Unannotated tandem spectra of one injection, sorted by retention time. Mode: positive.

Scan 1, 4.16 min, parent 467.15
467.148 = 100
449.142 = 41
385.126 = 30
447.349 = 27
403.137 = 26
431.131 = 26
357.135 = 23
421.151 = 22
325.108 = 21
413.123 = 20
109.065 = 19
227.107 = 19
339.124 = 18
389.125 = 18

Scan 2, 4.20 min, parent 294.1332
276.123 = 100
294.134 = 68
258.112 = 52
150.091 = 46
138.091 = 15
230.118 = 14
248.127 = 12
202.123 = 9
139.039 = 8
276.159 = 8
262.108 = 8
234.112 = 8
276.090 = 7
220.096 = 6

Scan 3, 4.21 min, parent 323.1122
323.116 = 100
305.142 = 65
231.101 = 51
189.091 = 48
305.103 = 47
217.086 = 45
203.106 = 45
259.134 = 44
241.123 = 44
259.095 = 43
217.122 = 39
277.109 = 39
291.133 = 39
287.129 = 39

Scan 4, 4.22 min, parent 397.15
379.140 = 100
333.134 = 95
315.122 = 88
397.152 = 86
361.129 = 70
287.128 = 63
273.112 = 61
319.118 = 52
269.117 = 50
351.147 = 47
231.102 = 46
255.102 = 45
245.117 = 44
227.107 = 43

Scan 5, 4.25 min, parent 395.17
377.121 = 100
331.116 = 91
395.173 = 80
349.128 = 66
359.149 = 63
359.111 = 63
313.142 = 62
285.111 = 60
331.153 = 57
303.121 = 56
243.101 = 54
377.170 = 53
313.105 = 48
257.117 = 47

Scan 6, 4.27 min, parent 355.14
291.123 = 100
337.130 = 91
319.118 = 81
245.117 = 77
273.112 = 70
309.134 = 63
203.107 = 60
231.102 = 60
355.141 = 54
189.092 = 49
259.097 = 45
217.087 = 44
263.127 = 43
187.112 = 43

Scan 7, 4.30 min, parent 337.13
337.135 = 100
319.121 = 44
291.127 = 39
273.113 = 36
319.159 = 31
185.096 = 24
199.112 = 24
231.101 = 23
301.107 = 23
227.107 = 22
189.091 = 21
157.101 = 21
273.149 = 21
145.101 = 20

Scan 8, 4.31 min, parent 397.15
397.149 = 100
379.141 = 97
333.134 = 93
361.129 = 79
315.122 = 73
287.128 = 59
273.113 = 56
269.117 = 54
255.102 = 53
245.117 = 51
301.107 = 48
351.145 = 47
227.108 = 47
319.120 = 46

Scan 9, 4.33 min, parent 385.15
321.133 = 100
303.122 = 98
215.107 = 89
367.139 = 87
349.129 = 84
289.107 = 68
261.112 = 65
275.127 = 64
331.118 = 64
307.119 = 59
219.101 = 59
243.101 = 57
229.123 = 57
257.117 = 57

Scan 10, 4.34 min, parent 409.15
409.151 = 100
391.140 = 58
345.135 = 46
327.123 = 44
373.129 = 43
363.146 = 39
285.112 = 33
299.128 = 33
317.139 = 28
257.117 = 26
243.101 = 24
281.117 = 23
227.108 = 23
241.123 = 22

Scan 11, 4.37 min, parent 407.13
407.134 = 100
389.171 = 26
389.117 = 20
343.157 = 19
343.119 = 18
371.153 = 18
361.131 = 17
325.144 = 16
269.117 = 15
315.123 = 14
255.102 = 13
283.132 = 13
227.107 = 12
297.112 = 12

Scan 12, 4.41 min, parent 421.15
421.151 = 100
403.138 = 38
357.136 = 23
375.145 = 19
311.128 = 19
329.140 = 17
385.124 = 15
339.124 = 15
339.160 = 15
269.118 = 14
267.138 = 13
241.121 = 13
315.125 = 13
211.112 = 12

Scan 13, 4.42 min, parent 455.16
373.126 = 100
419.128 = 100
313.107 = 98
391.137 = 92
345.135 = 86
299.127 = 83
373.167 = 80
447.348 = 78
437.141 = 76
359.113 = 76
377.121 = 73
271.096 = 73
327.123 = 71
409.154 = 71

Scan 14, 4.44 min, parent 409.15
409.150 = 100
391.140 = 56
345.134 = 53
373.127 = 41
327.123 = 34
363.146 = 34
299.128 = 34
285.112 = 31
227.107 = 25
331.119 = 24
281.117 = 24
257.117 = 24
317.140 = 23
239.107 = 22

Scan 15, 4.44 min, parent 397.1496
397.150 = 100
333.134 = 84
379.140 = 83
315.122 = 70
361.129 = 68
287.128 = 61
319.119 = 54
273.112 = 53
269.117 = 50
351.146 = 50
227.107 = 45
245.117 = 44
301.107 = 43
241.123 = 36

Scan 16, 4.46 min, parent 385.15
303.123 = 100
349.129 = 94
321.134 = 91
367.138 = 85
289.107 = 72
307.118 = 71
275.128 = 67
261.112 = 66
243.102 = 60
257.117 = 56
201.091 = 55
331.117 = 55
215.108 = 54
189.091 = 53

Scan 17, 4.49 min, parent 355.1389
291.123 = 100
337.129 = 80
245.117 = 71
273.112 = 70
231.102 = 66
319.117 = 64
309.134 = 53
277.107 = 52
203.107 = 49
189.091 = 45
259.096 = 42
249.111 = 41
263.128 = 40
159.117 = 39

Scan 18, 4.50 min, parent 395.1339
395.133 = 100
377.125 = 54
377.164 = 47
331.155 = 43
359.151 = 40
331.118 = 39
285.112 = 36
349.129 = 35
303.123 = 34
313.143 = 33
257.117 = 32
313.107 = 30
359.112 = 30
201.091 = 29

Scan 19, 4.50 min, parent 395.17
395.175 = 100
377.125 = 89
331.118 = 85
377.163 = 73
331.154 = 69
349.130 = 66
359.151 = 59
313.143 = 58
285.112 = 53
359.112 = 53
271.097 = 47
289.108 = 46
257.117 = 46
271.133 = 45

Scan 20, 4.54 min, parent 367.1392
367.140 = 100
303.123 = 73
349.131 = 69
321.134 = 49
215.107 = 46
257.118 = 43
285.112 = 42
331.118 = 38
275.128 = 35
229.123 = 35
243.102 = 33
285.148 = 31
173.097 = 30
289.109 = 30

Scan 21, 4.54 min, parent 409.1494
409.151 = 100
391.138 = 65
345.135 = 49
327.123 = 36
373.126 = 35
363.144 = 32
299.128 = 31
285.112 = 29
317.140 = 26
257.118 = 23
331.119 = 23
243.101 = 23
253.122 = 21
215.106 = 20

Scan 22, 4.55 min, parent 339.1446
321.135 = 100
275.128 = 98
339.148 = 78
303.123 = 73
215.107 = 72
229.122 = 58
257.117 = 53
173.096 = 51
187.112 = 51
233.117 = 51
293.139 = 49
261.113 = 49
203.107 = 42
161.097 = 41

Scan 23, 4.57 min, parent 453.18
453.185 = 100
435.332 = 73
417.159 = 70
371.150 = 63
389.166 = 57
100.112 = 56
357.135 = 56
209.166 = 56
435.129 = 52
447.346 = 46
311.128 = 44
435.180 = 41
353.138 = 41
210.150 = 39

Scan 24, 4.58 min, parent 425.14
425.137 = 100
343.155 = 48
407.128 = 47
361.129 = 44
389.168 = 40
269.117 = 37
389.116 = 37
379.139 = 36
301.107 = 35
315.123 = 34
215.107 = 34
347.111 = 33
227.107 = 33
407.185 = 32

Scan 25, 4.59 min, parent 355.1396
291.123 = 100
337.130 = 88
273.112 = 78
319.118 = 70
231.102 = 70
245.117 = 68
203.107 = 64
309.134 = 51
161.096 = 49
249.112 = 48
277.108 = 47
259.097 = 46
175.112 = 46
263.128 = 43

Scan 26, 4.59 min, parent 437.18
419.126 = 100
419.186 = 74
373.171 = 73
373.126 = 71
355.155 = 65
345.135 = 57
401.169 = 57
401.124 = 56
391.136 = 55
253.123 = 49
299.128 = 49
267.137 = 49
359.112 = 48
239.107 = 45

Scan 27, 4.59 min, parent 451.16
451.160 = 100
433.148 = 41
387.145 = 35
369.134 = 24
415.134 = 24
327.124 = 23
405.154 = 23
281.117 = 21
447.346 = 20
419.140 = 20
341.138 = 19
373.130 = 18
253.122 = 16
227.108 = 15

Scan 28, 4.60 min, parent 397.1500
379.140 = 100
333.134 = 98
397.150 = 95
315.123 = 81
361.130 = 80
287.128 = 67
301.107 = 59
319.119 = 56
351.145 = 56
273.112 = 53
245.118 = 52
227.107 = 51
305.138 = 51
229.123 = 50

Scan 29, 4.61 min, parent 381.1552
319.118 = 100
301.143 = 100
347.151 = 85
319.154 = 84
259.096 = 82
365.118 = 81
273.113 = 74
347.113 = 71
231.102 = 70
245.117 = 69
365.164 = 68
337.128 = 62
213.092 = 61
291.123 = 59

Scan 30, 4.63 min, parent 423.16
405.161 = 100
359.151 = 86
387.144 = 85
341.139 = 73
299.128 = 59
313.143 = 56
359.113 = 49
281.117 = 49
345.136 = 45
327.124 = 43
377.163 = 42
253.122 = 42
295.132 = 42
285.112 = 41

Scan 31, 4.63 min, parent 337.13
337.131 = 100
291.123 = 59
319.157 = 58
319.120 = 56
273.112 = 55
231.102 = 43
273.149 = 40
301.144 = 40
245.116 = 38
203.107 = 34
217.122 = 33
227.107 = 30
171.117 = 29
157.102 = 29

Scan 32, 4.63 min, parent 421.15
421.150 = 100
403.135 = 32
357.133 = 21
403.190 = 21
311.128 = 19
375.146 = 18
297.112 = 18
283.133 = 17
385.123 = 16
329.140 = 16
269.118 = 15
315.123 = 15
343.118 = 14
339.123 = 14

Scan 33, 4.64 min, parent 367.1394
367.139 = 100
303.123 = 57
349.131 = 56
331.118 = 42
257.118 = 40
321.134 = 35
285.112 = 34
243.102 = 33
229.123 = 31
331.155 = 30
215.107 = 30
275.128 = 30
349.169 = 27
261.113 = 27

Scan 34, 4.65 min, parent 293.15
293.148 = 100
196.097 = 55
178.087 = 50
248.128 = 47
202.123 = 34
190.086 = 20
275.132 = 20
164.071 = 17
276.123 = 17
159.117 = 16
232.134 = 16
229.122 = 15
187.112 = 15
98.060 = 15

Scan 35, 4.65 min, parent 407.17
407.176 = 100
389.169 = 50
389.124 = 40
343.156 = 33
269.117 = 33
343.119 = 32
325.144 = 32
371.151 = 32
361.128 = 29
255.101 = 27
283.133 = 27
241.122 = 26
315.123 = 26
375.062 = 24

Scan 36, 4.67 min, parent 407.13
407.133 = 100
389.168 = 30
389.115 = 23
371.151 = 22
343.155 = 20
361.128 = 19
283.133 = 18
343.121 = 17
315.124 = 16
269.118 = 16
297.148 = 16
255.138 = 15
329.140 = 15
325.144 = 14

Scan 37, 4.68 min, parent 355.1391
291.122 = 100
309.133 = 91
231.102 = 82
337.129 = 82
319.118 = 81
273.112 = 79
245.118 = 76
203.107 = 62
217.122 = 56
277.108 = 55
189.091 = 54
249.111 = 51
263.128 = 49
173.097 = 47

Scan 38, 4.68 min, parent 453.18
435.171 = 100
371.150 = 86
417.158 = 83
389.165 = 77
447.348 = 76
329.139 = 66
311.128 = 61
325.144 = 59
283.133 = 58
343.121 = 54
357.136 = 53
399.143 = 53
241.124 = 53
255.102 = 53

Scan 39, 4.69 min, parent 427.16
363.146 = 100
345.134 = 96
409.151 = 84
391.137 = 76
285.112 = 71
317.139 = 69
331.118 = 65
373.127 = 63
257.116 = 59
299.128 = 59
215.107 = 57
303.123 = 52
327.123 = 52
243.103 = 50

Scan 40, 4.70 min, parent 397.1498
397.149 = 100
333.134 = 81
379.138 = 79
361.129 = 73
315.123 = 59
351.146 = 56
273.112 = 56
287.128 = 56
319.119 = 50
227.108 = 49
301.107 = 47
269.117 = 41
245.117 = 40
291.123 = 40

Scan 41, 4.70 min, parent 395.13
395.133 = 100
331.119 = 43
377.164 = 36
331.155 = 35
345.144 = 33
377.124 = 33
303.124 = 32
349.129 = 32
313.144 = 30
257.117 = 29
359.151 = 28
243.102 = 26
199.112 = 26
317.140 = 25

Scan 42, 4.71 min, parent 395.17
395.175 = 100
377.164 = 92
313.143 = 77
377.125 = 70
359.152 = 66
331.120 = 66
349.127 = 65
345.144 = 64
331.155 = 63
285.113 = 53
271.133 = 50
243.102 = 50
257.117 = 49
285.149 = 48

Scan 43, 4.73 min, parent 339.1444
275.128 = 100
321.135 = 100
339.148 = 81
303.123 = 76
215.107 = 65
257.118 = 64
293.139 = 64
229.122 = 61
261.113 = 54
187.112 = 50
233.117 = 48
247.133 = 48
173.096 = 47
272.092 = 42

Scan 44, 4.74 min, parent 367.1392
367.141 = 100
349.130 = 92
303.123 = 86
257.118 = 57
331.118 = 54
321.135 = 54
331.155 = 49
215.107 = 49
285.112 = 48
229.122 = 47
349.168 = 45
243.101 = 45
275.128 = 44
303.159 = 44

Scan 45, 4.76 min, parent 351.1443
351.147 = 100
333.135 = 70
287.128 = 61
305.139 = 44
315.123 = 40
245.117 = 35
241.123 = 35
269.117 = 34
199.112 = 33
259.132 = 32
227.107 = 30
157.102 = 26
273.114 = 24
217.122 = 23

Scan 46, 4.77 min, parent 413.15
349.127 = 100
289.107 = 79
331.118 = 76
317.103 = 72
377.120 = 66
243.102 = 63
331.154 = 62
395.126 = 62
303.123 = 61
229.123 = 60
173.096 = 59
201.091 = 59
271.096 = 58
335.113 = 56

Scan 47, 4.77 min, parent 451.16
451.161 = 100
433.147 = 40
387.142 = 27
369.133 = 25
341.140 = 21
281.118 = 20
415.131 = 20
327.123 = 19
313.144 = 18
359.150 = 18
405.157 = 18
373.129 = 16
299.128 = 16
447.351 = 15

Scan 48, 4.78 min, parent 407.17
407.176 = 100
389.167 = 45
343.155 = 31
361.169 = 31
371.151 = 30
325.144 = 28
283.133 = 27
389.124 = 26
343.118 = 24
297.148 = 22
241.123 = 20
255.138 = 19
301.143 = 19
315.123 = 19

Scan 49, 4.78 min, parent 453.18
435.173 = 100
417.157 = 77
311.128 = 68
357.135 = 68
389.166 = 64
329.139 = 60
371.150 = 60
343.154 = 59
325.144 = 55
269.118 = 54
109.065 = 53
375.146 = 51
213.093 = 50
215.107 = 49

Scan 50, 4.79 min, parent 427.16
345.134 = 100
363.146 = 96
409.150 = 92
317.139 = 83
285.112 = 81
391.138 = 80
331.118 = 77
303.123 = 71
349.129 = 65
243.102 = 62
257.118 = 58
173.097 = 56
373.126 = 56
299.128 = 55

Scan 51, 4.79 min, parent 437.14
437.143 = 100
355.155 = 28
419.184 = 28
419.134 = 27
373.170 = 25
401.166 = 24
373.124 = 24
391.134 = 22
253.123 = 21
313.144 = 20
345.133 = 19
401.123 = 18
239.107 = 16
281.118 = 16

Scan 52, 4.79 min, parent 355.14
291.123 = 100
337.128 = 85
245.117 = 77
231.102 = 73
273.112 = 70
277.107 = 64
319.118 = 63
309.132 = 61
203.107 = 61
189.091 = 58
259.097 = 54
217.123 = 51
217.087 = 43
213.091 = 43

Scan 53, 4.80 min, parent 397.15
397.149 = 100
333.134 = 83
379.137 = 72
315.122 = 58
287.128 = 57
227.107 = 48
273.113 = 48
361.129 = 48
245.118 = 46
351.146 = 43
319.119 = 42
255.102 = 41
301.108 = 40
229.123 = 39

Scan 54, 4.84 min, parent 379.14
379.139 = 100
361.130 = 46
315.123 = 39
361.169 = 34
333.134 = 32
315.159 = 28
269.118 = 27
343.156 = 24
287.129 = 23
227.107 = 21
343.118 = 21
297.148 = 21
241.123 = 20
301.108 = 19

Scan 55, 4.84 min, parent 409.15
409.149 = 100
391.136 = 48
345.134 = 41
363.145 = 29
299.128 = 29
285.112 = 27
373.126 = 26
317.139 = 25
327.123 = 23
391.180 = 22
257.118 = 21
331.118 = 21
241.124 = 21
313.107 = 19

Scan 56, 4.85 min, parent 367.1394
367.139 = 100
349.129 = 77
303.123 = 70
331.118 = 52
321.134 = 46
257.117 = 46
303.159 = 45
215.107 = 44
243.102 = 43
285.113 = 43
349.168 = 42
229.122 = 42
275.129 = 39
261.112 = 39

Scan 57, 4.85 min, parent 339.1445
275.128 = 100
321.135 = 97
339.146 = 97
293.139 = 81
215.107 = 78
303.123 = 76
257.117 = 60
229.123 = 59
111.081 = 59
233.117 = 57
187.112 = 57
261.113 = 52
243.102 = 44
145.101 = 44

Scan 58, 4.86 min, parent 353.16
289.143 = 100
289.107 = 99
335.151 = 96
317.139 = 91
271.133 = 79
335.113 = 76
243.138 = 70
229.123 = 67
261.112 = 66
307.117 = 64
215.107 = 61
187.112 = 56
307.155 = 56
173.096 = 53

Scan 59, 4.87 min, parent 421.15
421.149 = 100
403.134 = 24
357.132 = 20
403.189 = 16
375.144 = 15
269.118 = 15
357.174 = 14
297.113 = 14
385.123 = 13
385.172 = 12
339.160 = 12
343.120 = 12
283.134 = 11
183.118 = 11

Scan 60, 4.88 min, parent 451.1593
451.160 = 100
433.145 = 40
387.144 = 25
405.154 = 23
415.133 = 21
369.130 = 20
341.139 = 19
369.176 = 18
355.119 = 17
345.136 = 17
419.137 = 16
327.122 = 15
373.127 = 15
433.197 = 14

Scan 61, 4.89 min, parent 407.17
407.175 = 100
389.166 = 59
343.156 = 46
389.115 = 39
325.144 = 34
283.133 = 34
361.126 = 31
361.170 = 29
371.151 = 29
329.141 = 27
297.149 = 27
343.119 = 26
269.118 = 26
315.124 = 24

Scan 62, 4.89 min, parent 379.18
379.183 = 100
361.130 = 92
315.123 = 78
333.134 = 66
343.156 = 66
315.159 = 65
361.170 = 60
241.122 = 53
297.148 = 53
287.128 = 52
269.118 = 50
255.102 = 45
343.118 = 44
227.107 = 41

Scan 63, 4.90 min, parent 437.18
419.183 = 100
373.169 = 84
419.133 = 75
355.155 = 73
373.124 = 69
401.165 = 62
327.123 = 58
359.153 = 54
313.106 = 52
313.143 = 52
327.160 = 51
299.128 = 49
345.135 = 48
391.134 = 47

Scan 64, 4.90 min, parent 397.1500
397.149 = 100
379.137 = 91
333.133 = 88
315.122 = 65
273.112 = 61
361.126 = 61
287.128 = 57
301.107 = 49
227.107 = 48
351.145 = 47
269.117 = 46
213.091 = 46
319.119 = 46
245.118 = 45

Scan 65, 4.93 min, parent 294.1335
294.134 = 100
276.123 = 82
258.113 = 55
150.092 = 48
190.086 = 36
204.102 = 18
230.118 = 15
138.092 = 12
248.128 = 12
202.123 = 10
139.039 = 8
234.112 = 6
276.158 = 6
249.125 = 5

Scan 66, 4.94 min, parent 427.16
363.146 = 100
345.133 = 87
391.136 = 87
349.129 = 83
409.150 = 77
303.123 = 74
331.118 = 73
427.161 = 72
317.139 = 69
243.102 = 67
285.112 = 62
227.107 = 60
299.128 = 60
381.159 = 58

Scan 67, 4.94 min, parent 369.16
351.145 = 100
305.138 = 90
287.128 = 89
333.133 = 74
259.133 = 67
245.117 = 60
273.112 = 54
217.123 = 50
291.123 = 46
203.107 = 45
231.102 = 44
323.151 = 44
199.111 = 40
231.138 = 39

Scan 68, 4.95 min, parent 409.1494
409.149 = 100
345.134 = 56
391.133 = 39
299.128 = 33
285.112 = 31
363.143 = 30
327.122 = 30
257.118 = 27
331.119 = 26
373.124 = 26
317.139 = 25
327.159 = 24
373.171 = 23
303.122 = 22

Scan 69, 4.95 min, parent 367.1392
367.139 = 100
303.123 = 75
349.129 = 66
321.134 = 50
331.154 = 47
331.117 = 46
229.123 = 46
349.167 = 46
257.118 = 44
285.112 = 42
215.107 = 40
303.159 = 40
289.108 = 40
243.102 = 39

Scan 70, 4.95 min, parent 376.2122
376.212 = 100
206.118 = 16
358.203 = 9
332.223 = 5
107.086 = 4
153.092 = 2
316.191 = 2
93.070 = 1
125.096 = 1
340.192 = 1
341.123 = 1
358.131 = 1
298.180 = 1
358.170 = 1

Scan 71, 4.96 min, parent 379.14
379.139 = 100
361.130 = 39
315.123 = 35
315.159 = 34
361.168 = 31
273.113 = 26
333.134 = 26
241.122 = 25
287.129 = 25
227.107 = 25
343.117 = 23
343.156 = 23
297.148 = 19
255.138 = 19

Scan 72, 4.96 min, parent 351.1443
351.146 = 100
287.128 = 73
333.135 = 70
305.139 = 51
287.164 = 45
259.132 = 43
315.122 = 43
241.123 = 42
245.117 = 40
315.159 = 37
199.112 = 37
333.172 = 34
227.107 = 34
269.118 = 33

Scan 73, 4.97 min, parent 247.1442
202.123 = 100
247.145 = 65
230.118 = 30
174.092 = 14
174.128 = 11
212.107 = 9
176.107 = 5
200.095 = 4
229.136 = 3
184.112 = 3
148.112 = 3
159.117 = 3
218.105 = 3
188.107 = 2

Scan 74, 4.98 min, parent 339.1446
339.144 = 100
275.128 = 72
321.134 = 63
229.122 = 50
293.138 = 49
215.107 = 48
303.123 = 46
261.112 = 42
233.117 = 40
257.118 = 39
187.112 = 37
173.096 = 35
247.133 = 34
159.117 = 34

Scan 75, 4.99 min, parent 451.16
451.159 = 100
433.146 = 26
387.142 = 25
341.140 = 17
369.173 = 17
447.348 = 16
415.131 = 16
281.118 = 16
405.154 = 16
327.124 = 15
373.130 = 15
299.128 = 15
369.133 = 15
253.124 = 14

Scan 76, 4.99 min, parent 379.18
379.181 = 100
361.129 = 79
315.122 = 76
361.167 = 72
333.134 = 63
343.155 = 57
315.159 = 56
287.128 = 55
269.117 = 50
227.107 = 49
301.107 = 48
273.112 = 47
343.118 = 46
297.148 = 46

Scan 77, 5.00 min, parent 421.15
421.149 = 100
403.133 = 23
357.134 = 20
357.172 = 18
375.141 = 17
403.187 = 16
385.169 = 14
385.122 = 13
339.160 = 13
297.113 = 13
343.119 = 13
215.107 = 12
227.108 = 12
329.140 = 11

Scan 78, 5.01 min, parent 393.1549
393.156 = 100
375.144 = 45
329.139 = 35
347.151 = 32
269.117 = 24
283.133 = 23
241.122 = 23
357.134 = 22
301.144 = 22
311.128 = 22
315.124 = 21
287.128 = 20
227.107 = 19
199.112 = 18

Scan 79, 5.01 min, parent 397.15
397.148 = 100
333.134 = 96
379.135 = 76
361.127 = 72
319.118 = 63
315.122 = 62
351.146 = 61
287.128 = 59
273.112 = 57
227.107 = 55
315.159 = 53
301.107 = 51
231.102 = 49
229.122 = 48

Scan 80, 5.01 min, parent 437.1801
355.155 = 100
419.133 = 93
419.182 = 93
373.170 = 77
327.159 = 75
313.144 = 66
401.161 = 61
281.117 = 59
373.122 = 58
309.148 = 56
285.112 = 54
383.147 = 51
327.123 = 51
299.129 = 50

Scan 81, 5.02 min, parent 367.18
349.129 = 100
303.123 = 89
257.117 = 65
321.134 = 64
275.128 = 62
303.159 = 59
349.167 = 58
331.154 = 57
261.112 = 54
331.117 = 54
215.107 = 50
367.181 = 49
243.102 = 49
289.107 = 49

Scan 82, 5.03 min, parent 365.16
365.163 = 100
347.150 = 78
301.143 = 75
319.155 = 50
329.139 = 48
283.132 = 40
241.122 = 40
255.138 = 40
273.113 = 35
273.148 = 33
213.127 = 32
157.101 = 31
259.133 = 31
227.107 = 30

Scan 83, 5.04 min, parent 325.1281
261.112 = 100
325.127 = 88
219.102 = 74
307.118 = 73
279.123 = 70
233.117 = 70
215.107 = 62
289.107 = 56
201.091 = 55
173.096 = 55
191.107 = 53
289.143 = 50
307.154 = 50
205.086 = 47

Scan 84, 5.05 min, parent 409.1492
409.148 = 100
391.135 = 43
345.133 = 38
363.145 = 30
299.128 = 28
331.118 = 27
373.125 = 27
327.122 = 26
317.139 = 24
285.112 = 23
229.122 = 22
327.159 = 21
257.118 = 20
313.107 = 20

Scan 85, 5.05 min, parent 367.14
367.138 = 100
349.129 = 68
303.123 = 64
321.134 = 53
331.155 = 45
257.117 = 45
215.107 = 44
303.159 = 43
349.167 = 43
243.102 = 42
289.107 = 41
275.128 = 41
229.122 = 41
331.117 = 40

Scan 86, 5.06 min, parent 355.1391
291.123 = 100
337.129 = 88
231.102 = 86
319.117 = 77
259.096 = 71
273.112 = 70
277.107 = 68
245.118 = 67
309.132 = 65
203.107 = 60
189.091 = 60
187.112 = 53
263.127 = 52
249.111 = 51

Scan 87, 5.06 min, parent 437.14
437.134 = 100
401.162 = 30
419.182 = 27
419.134 = 25
313.143 = 24
373.169 = 22
355.155 = 22
327.123 = 21
359.151 = 19
327.160 = 19
253.122 = 19
295.133 = 19
255.138 = 18
341.140 = 18

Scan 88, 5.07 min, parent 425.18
407.133 = 100
361.128 = 99
343.155 = 97
361.166 = 94
389.164 = 91
315.122 = 90
301.143 = 84
283.133 = 81
407.182 = 80
301.107 = 77
347.111 = 76
329.138 = 75
379.136 = 74
315.159 = 73

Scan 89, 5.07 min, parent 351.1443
351.145 = 100
333.134 = 67
287.128 = 63
305.139 = 54
259.132 = 42
227.107 = 41
315.122 = 41
241.123 = 40
245.117 = 40
199.112 = 39
269.118 = 28
171.117 = 28
217.122 = 27
273.113 = 27

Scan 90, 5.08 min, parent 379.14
379.138 = 100
361.168 = 38
361.128 = 36
315.123 = 34
333.133 = 33
315.159 = 32
343.155 = 27
287.128 = 26
273.112 = 24
241.122 = 24
297.148 = 21
255.101 = 21
227.107 = 20
213.092 = 20

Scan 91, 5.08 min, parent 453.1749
389.161 = 100
371.149 = 92
417.152 = 91
435.171 = 89
357.134 = 76
329.139 = 75
311.126 = 75
447.349 = 67
109.065 = 65
265.122 = 63
283.133 = 59
343.153 = 58
325.143 = 55
315.122 = 53

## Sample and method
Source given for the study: environmental samples
Mass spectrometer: Q Exactive
Extract: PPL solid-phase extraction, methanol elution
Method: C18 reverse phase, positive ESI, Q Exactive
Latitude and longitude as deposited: 34.85 N, 121.47 W
Material: seawater dissolved organic matter
Study: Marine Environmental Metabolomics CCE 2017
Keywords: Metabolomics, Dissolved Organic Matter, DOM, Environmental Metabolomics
